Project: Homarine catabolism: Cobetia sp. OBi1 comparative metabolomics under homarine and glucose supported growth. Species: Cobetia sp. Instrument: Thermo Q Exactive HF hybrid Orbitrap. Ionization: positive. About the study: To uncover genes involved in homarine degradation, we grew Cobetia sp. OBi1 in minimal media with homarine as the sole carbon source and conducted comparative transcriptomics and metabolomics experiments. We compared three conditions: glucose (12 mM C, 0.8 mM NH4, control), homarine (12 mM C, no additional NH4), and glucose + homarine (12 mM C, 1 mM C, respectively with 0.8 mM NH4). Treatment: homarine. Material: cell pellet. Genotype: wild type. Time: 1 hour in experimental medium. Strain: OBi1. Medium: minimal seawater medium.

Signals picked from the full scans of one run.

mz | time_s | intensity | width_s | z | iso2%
279.019 | 303 | 9.7e3 | 26 | - | -
364.233 | 303 | 8.5e3 | 15 | - | -
444.095 | 303 | 7.4e3 | 14 | - | -
320.207 | 303 | 7.2e3 | 7 | - | -
324.077 | 304 | 3.8e4 | 40 | - | -
338.056 | 304 | 3.6e4 | 31 | - | -
262.012 | 304 | 1.7e4 | 37 | - | -
430.036 | 304 | 1.1e4 | 16 | - | -
189.020 | 304 | 1.1e4 | 16 | - | -
150.027 | 304 | 8.9e3 | 16 | - | -
269.035 | 305 | 7.8e4 | 39 | - | -
277.199 | 305 | 2.6e4 | 208 | - | -
383.114 | 305 | 2.2e4 | 18 | - | -
191.111 | 305 | 1.2e4 | 13 | - | -
279.095 | 305 | 1.0e4 | 12 | - | -
439.101 | 305 | 1.0e4 | 50 | - | -
206.040 | 305 | 9.9e3 | 7 | - | -
400.992 | 306 | 3.8e4 | 25 | - | -
413.987 | 306 | 3.2e4 | 23 | - | -
237.911 | 306 | 3.1e4 | 24 | - | -
369.135 | 306 | 2.8e4 | 12 | - | -
133.063 | 306 | 2.8e4 | 100 | - | -
312.040 | 306 | 2.3e4 | 17 | - | -
304.987 | 306 | 1.5e4 | 23 | - | -
482.405 | 306 | 1.3e4 | 113 | - | -
411.989 | 307 | 7.5e4 | 27 | - | -
398.994 | 307 | 7.2e4 | 27 | - | -
313.996 | 307 | 4.9e4 | 21 | - | -
162.009 | 307 | 4.6e4 | 26 | - | -
384.979 | 307 | 3.8e4 | 22 | - | -
680.480 | 307 | 2.7e4 | 16 | - | -
186.185 | 307 | 2.4e4 | 20 | - | -
78.034 | 309 | 7.6e4 | 4 | - | -
492.324 | 309 | 4.3e4 | 25 | - | -
93.041 | 309 | 3.3e4 | 301 | - | -
261.121 | 309 | 2.9e4 | 12 | - | -
250.051 | 309 | 2.9e4 | 26 | - | -
273.109 | 310 | 6.8e4 | 7 | - | -
145.985 | 310 | 5.7e4 | 30 | - | -
60.058 | 312 | 6.1e4 | 8 | - | -
116.047 | 316 | 7.4e4 | 8 | - | -
91.030 | 318 | 6.7e4 | 311 | - | -
91.030 | 355 | 6.6e4 | 192 | - | -
60.045 | 357 | 7.3e4 | 16 | - | -
116.047 | 360 | 7.2e4 | 9 | - | -
111.064 | 363 | 6.2e4 | 8 | - | -
61.040 | 363 | 6.1e4 | 28 | - | -
84.058 | 364 | 7.4e4 | 5 | - | -
112.062 | 365 | 5.0e4 | 22 | - | -
96.056 | 366 | 3.1e4 | 13 | - | -
195.027 | 368 | 4.3e4 | 6 | - | -
69.045 | 368 | 4.2e4 | 12 | - | -
313.996 | 369 | 5.9e4 | 60 | - | -
398.994 | 369 | 6.9e4 | 47 | - | -
411.989 | 370 | 7.5e4 | 77 | - | -
384.978 | 370 | 3.7e4 | 24 | - | -
84.058 | 371 | 6.1e4 | 27 | - | -
138.175 | 371 | 5.4e4 | 7 | - | -
237.911 | 371 | 4.9e4 | 60 | - | -
93.045 | 371 | 2.8e4 | 16 | - | -
273.089 | 371 | 2.7e4 | 21 | - | -
369.135 | 371 | 2.1e4 | 52 | - | -
256.166 | 371 | 1.9e4 | 7 | - | -
125.082 | 372 | 3.0e4 | 24 | - | -
73.040 | 372 | 3.0e4 | 102 | - | -
708.511 | 372 | 2.7e4 | 57 | - | -
324.846 | 372 | 1.8e4 | 14 | - | -
116.126 | 372 | 1.7e4 | 9 | - | -
140.056 | 372 | 1.6e4 | 17 | - | -
195.122 | 373 | 2.4e4 | 121 | - | -
95.086 | 373 | 1.9e4 | 10 | - | -
89.080 | 374 | 5.3e4 | 14 | - | -
413.988 | 375 | 4.5e4 | 45 | - | -
151.012 | 375 | 4.5e4 | 76 | - | -
94.053 | 375 | 1.5e4 | 8 | - | -
202.217 | 375 | 1.3e4 | 15 | - | -
113.046 | 375 | 1.2e4 | 62 | - | -
102.055 | 376 | 1.1e4 | 12 | - | -
115.076 | 377 | 8.0e3 | 9 | - | -
324.077 | 378 | 4.2e4 | 57 | - | -
156.102 | 378 | 2.1e4 | 57 | - | -
142.122 | 378 | 1.9e4 | 60 | - | -
302.305 | 378 | 1.8e4 | 62 | - | -
730.538 | 378 | 1.2e4 | 12 | - | -
198.113 | 378 | 1.0e4 | 37 | - | -
125.071 | 379 | 7.3e4 | 25 | - | -
290.269 | 379 | 5.7e4 | 171 | - | -
136.062 | 379 | 4.7e4 | 69 | - | -
78.034 | 379 | 3.5e4 | 4 | - | -
383.400 | 379 | 3.2e4 | 57 | - | -
399.972 | 379 | 2.0e4 | 20 | - | -
227.020 | 379 | 1.8e4 | 19 | - | -
386.976 | 379 | 1.8e4 | 38 | - | -
123.040 | 379 | 1.4e4 | 6 | - | -
98.060 | 379 | 1.3e4 | 9 | - | -
473.264 | 379 | 9.4e3 | 5 | - | -
103.956 | 380 | 3.4e4 | 15 | - | -
116.127 | 380 | 2.0e4 | 60 | - | -
396.395 | 380 | 1.5e4 | 15 | - | -
102.067 | 380 | 1.3e4 | 6 | - | -
117.102 | 380 | 1.2e4 | 10 | - | -
123.100 | 380 | 1.1e4 | 19 | - | -
120.090 | 380 | 9.7e3 | 7 | - | -
230.248 | 381 | 5.7e4 | 83 | 1 | -
141.001 | 381 | 2.1e4 | 11 | - | -
370.963 | 381 | 1.8e4 | 28 | - | -
227.024 | 381 | 1.6e4 | 26 | - | -
318.028 | 381 | 1.2e4 | 8 | - | -
297.050 | 382 | 4.2e4 | 75 | - | -
261.121 | 382 | 3.9e4 | 78 | - | -
240.142 | 382 | 2.7e4 | 53 | - | -
202.180 | 382 | 2.5e4 | 38 | - | -
128.071 | 382 | 1.8e4 | 53 | - | -
113.079 | 382 | 1.4e4 | 86 | - | -
288.253 | 382 | 1.3e4 | 55 | - | -
456.027 | 382 | 1.1e4 | 35 | - | -
75.056 | 383 | 4.2e4 | 26 | - | -
230.140 | 383 | 1.7e4 | 55 | - | -
359.966 | 383 | 1.7e4 | 28 | - | -
124.076 | 383 | 1.6e4 | 23 | - | -
161.096 | 383 | 1.6e4 | 56 | - | -
103.956 | 384 | 3.1e4 | 76 | - | -
140.107 | 384 | 2.1e4 | 68 | - | -
158.137 | 384 | 1.7e4 | 31 | - | -
141.114 | 385 | 1.2e4 | 11 | - | -
262.238 | 385 | 1.1e4 | 9 | - | -
252.940 | 386 | 2.3e4 | 37 | - | -
138.172 | 386 | 2.0e4 | 5 | - | -
144.139 | 386 | 1.9e4 | 29 | - | -
382.130 | 386 | 1.6e4 | 51 | - | -
117.066 | 386 | 1.2e4 | 6 | - | -
90.111 | 386 | 1.1e4 | 66 | - | -
239.149 | 386 | 8.6e3 | 7 | - | -
118.123 | 387 | 7.6e4 | 26 | - | -
159.028 | 387 | 5.7e4 | 21 | - | -
339.264 | 387 | 4.6e4 | 96 | - | -
400.992 | 387 | 3.2e4 | 43 | - | -
383.114 | 387 | 2.9e4 | 51 | - | -
358.201 | 387 | 2.4e4 | 41 | - | -
429.016 | 387 | 2.0e4 | 22 | - | -
256.166 | 387 | 1.9e4 | 31 | - | -
303.166 | 387 | 1.8e4 | 42 | - | -
132.965 | 387 | 1.7e4 | 5 | - | -
339.921 | 387 | 1.3e4 | 26 | - | -
95.050 | 387 | 1.1e4 | 15 | - | -
384.403 | 387 | 1.1e4 | 8 | - | -
171.138 | 387 | 1.0e4 | 34 | - | -
443.032 | 387 | 1.0e4 | 25 | - | -
438.379 | 387 | 1.0e4 | 13 | - | -
121.101 | 387 | 8.5e3 | 12 | - | -
182.104 | 388 | 7.6e4 | 24 | - | -
164.007 | 388 | 2.8e4 | 73 | - | -
247.166 | 388 | 2.3e4 | 40 | - | -
335.978 | 388 | 2.1e4 | 72 | - | -
154.087 | 388 | 1.7e4 | 7 | - | -
174.076 | 388 | 1.5e4 | 31 | - | -
388.212 | 388 | 1.4e4 | 21 | - | -
126.103 | 388 | 1.4e4 | 13 | - | -
430.036 | 388 | 1.3e4 | 23 | - | -
208.181 | 388 | 1.2e4 | 7 | - | -
229.200 | 388 | 9.5e3 | 9 | - | -
100.051 | 388 | 8.2e3 | 8 | - | -
105.069 | 388 | 7.0e3 | 13 | - | -
60.058 | 389 | 3.7e4 | 10 | - | -
144.928 | 389 | 2.0e4 | 7 | - | -
132.121 | 389 | 2.0e4 | 57 | - | -
109.102 | 389 | 1.3e4 | 13 | - | -
690.507 | 389 | 1.1e4 | 4 | - | -
107.071 | 389 | 9.0e3 | 16 | - | -
272.970 | 389 | 5.7e4 | 85 | - | -
268.154 | 389 | 2.0e4 | 107 | - | -
123.080 | 389 | 1.9e4 | 12 | - | -
315.301 | 389 | 1.9e4 | 59 | - | -
428.276 | 389 | 9.0e3 | 5 | - | -
78.035 | 390 | 3.8e4 | 12 | - | -
273.254 | 390 | 1.9e4 | 33 | - | -
340.268 | 390 | 1.2e4 | 14 | - | -
447.347 | 390 | 1.1e4 | 7 | - | -
288.944 | 391 | 1.5e4 | 30 | - | -
432.238 | 391 | 1.5e4 | 66 | - | -
257.153 | 392 | 1.3e4 | 23 | - | -
291.272 | 392 | 1.3e4 | 20 | - | -
354.940 | 392 | 1.0e4 | 40 | - | -
106.053 | 393 | 5.3e4 | 74 | - | -
138.477 | 393 | 4.0e4 | 14 | - | -
138.174 | 393 | 2.5e4 | 10 | - | -
105.954 | 393 | 1.8e4 | 80 | - | -
78.956 | 393 | 1.4e4 | 23 | - | -
68.050 | 393 | 1.2e4 | 43 | - | -
193.134 | 393 | 1.2e4 | 42 | - | -
251.223 | 393 | 1.0e4 | 9 | - | -
394.353 | 393 | 9.8e3 | 9 | - | -
318.028 | 393 | 9.2e3 | 7 | - | -
493.326 | 393 | 9.1e3 | 11 | - | -
109.076 | 394 | 2.9e4 | 82 | - | -
173.129 | 394 | 1.5e4 | 20 | - | -
108.069 | 394 | 1.3e4 | 160 | - | -
148.097 | 395 | 2.4e4 | 29 | - | -
285.201 | 395 | 1.8e4 | 29 | - | -
145.979 | 395 | 1.7e4 | 71 | - | -
